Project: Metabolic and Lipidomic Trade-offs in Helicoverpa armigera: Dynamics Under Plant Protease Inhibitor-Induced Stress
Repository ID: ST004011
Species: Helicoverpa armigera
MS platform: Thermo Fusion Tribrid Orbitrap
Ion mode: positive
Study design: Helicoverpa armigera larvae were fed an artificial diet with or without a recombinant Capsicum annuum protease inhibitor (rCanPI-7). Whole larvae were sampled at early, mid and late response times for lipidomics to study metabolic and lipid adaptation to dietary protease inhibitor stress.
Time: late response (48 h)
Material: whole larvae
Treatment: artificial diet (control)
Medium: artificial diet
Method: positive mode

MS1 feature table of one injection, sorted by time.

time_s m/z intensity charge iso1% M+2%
301 390.314 7.7e4 - - -
301 445.254 6.9e4 - - -
301 435.320 6.8e4 - - -
301 649.467 6.8e4 1 37 -
301 381.384 6.6e4 - - -
301 812.507 5.5e4 - - -
301 317.206 5.1e4 - - -
301 634.877 4.8e4 - - -
301 356.910 4.8e4 - - -
301 412.296 4.6e4 - - -
301 343.222 4.5e4 - - -
301 1063.603 4.2e4 - - -
303 422.348 5.0e5 1 21 -
303 443.277 4.6e5 1 29 -
303 288.922 3.0e5 - - -
303 405.321 3.0e5 1 20 -
303 607.458 2.2e5 1 47 -
303 656.474 2.2e5 1 39 -
303 256.264 2.1e5 1 21 -
303 495.291 2.0e5 1 26 -
303 642.495 2.0e5 1 48 -
303 656.511 1.8e5 1 41 -
303 638.463 1.5e5 1 40 -
303 589.447 1.5e5 1 47 -
303 651.422 1.3e5 1 40 -
303 626.463 7.2e4 - - -
303 467.301 7.1e4 - - -
303 658.526 6.5e4 1 58 -
303 834.616 5.5e4 - - -
303 718.503 5.5e4 - - -
303 435.347 4.9e4 - - -
303 623.453 4.8e4 - - -
303 717.557 4.6e4 - - -
303 373.233 4.5e4 - - -
303 675.422 4.3e4 - - -
305 572.369 8.3e5 1 34 6
305 631.456 3.9e5 1 41 -
305 584.474 2.3e5 1 31 -
305 654.495 1.8e5 1 41 -
305 380.316 1.8e5 1 24 -
305 424.280 1.6e5 1 28 -
305 653.438 1.3e5 1 55 -
305 669.433 1.2e5 1 44 -
305 542.322 1.0e5 - - -
305 667.417 1.0e5 1 44 -
305 790.590 8.0e4 1 51 -
305 703.541 6.4e4 - - -
305 492.885 5.7e4 - - -
305 492.268 5.5e4 - - -
305 483.274 5.5e4 - - -
305 450.379 5.2e4 - - -
305 333.167 4.9e4 - - -
305 306.852 4.4e4 - - -
306 643.419 1.1e5 1 47 -
306 395.436 1.1e5 1 29 -
306 648.454 1.0e5 - - -
306 661.430 9.1e4 1 41 -
306 640.357 6.9e4 - - -
306 484.306 6.0e4 - - -
306 662.469 4.7e4 - - -
306 278.893 4.7e4 - - -
306 339.154 4.6e4 - - -
306 810.529 4.6e4 1 66 -
306 650.441 4.4e4 - - -
306 665.401 4.4e4 - - -
308 348.287 3.7e5 1 21 -
308 659.450 8.3e4 - - -
308 394.329 7.9e4 1 34 -
308 516.299 7.9e4 - - -
308 378.335 7.0e4 - - -
308 370.368 5.9e4 - - -
310 540.448 2.3e5 1 25 -
310 604.312 4.7e4 - - -
310 677.460 4.3e4 - - -
312 614.341 5.2e5 1 31 6
312 562.328 2.5e5 1 26 -
312 682.329 1.6e5 1 28 -
312 479.350 7.6e4 1 39 -
312 750.317 7.2e4 - - -
312 594.276 6.4e4 - - -
312 421.347 5.9e4 - - -
312 662.264 4.9e4 - - -
312 368.316 4.3e4 - - -
314 617.346 8.0e5 1 36 5
314 356.352 3.2e5 1 26 -
314 531.275 2.9e5 1 38 8
314 504.307 2.7e5 1 26 -
314 454.390 2.5e5 1 29 -
314 526.288 1.6e5 1 25 -
314 524.353 1.2e5 - - -
314 623.428 9.2e4 1 25 -
315 496.421 2.4e5 1 32 -
315 669.360 1.4e5 1 40 -
315 624.448 1.2e5 1 40 -
315 524.395 1.1e5 - - -
315 553.257 6.2e4 1 48 -
315 524.400 4.4e4 - - -
317 386.363 1.1e5 1 30 -
317 357.315 9.0e4 1 29 -
317 339.305 5.9e4 - - -
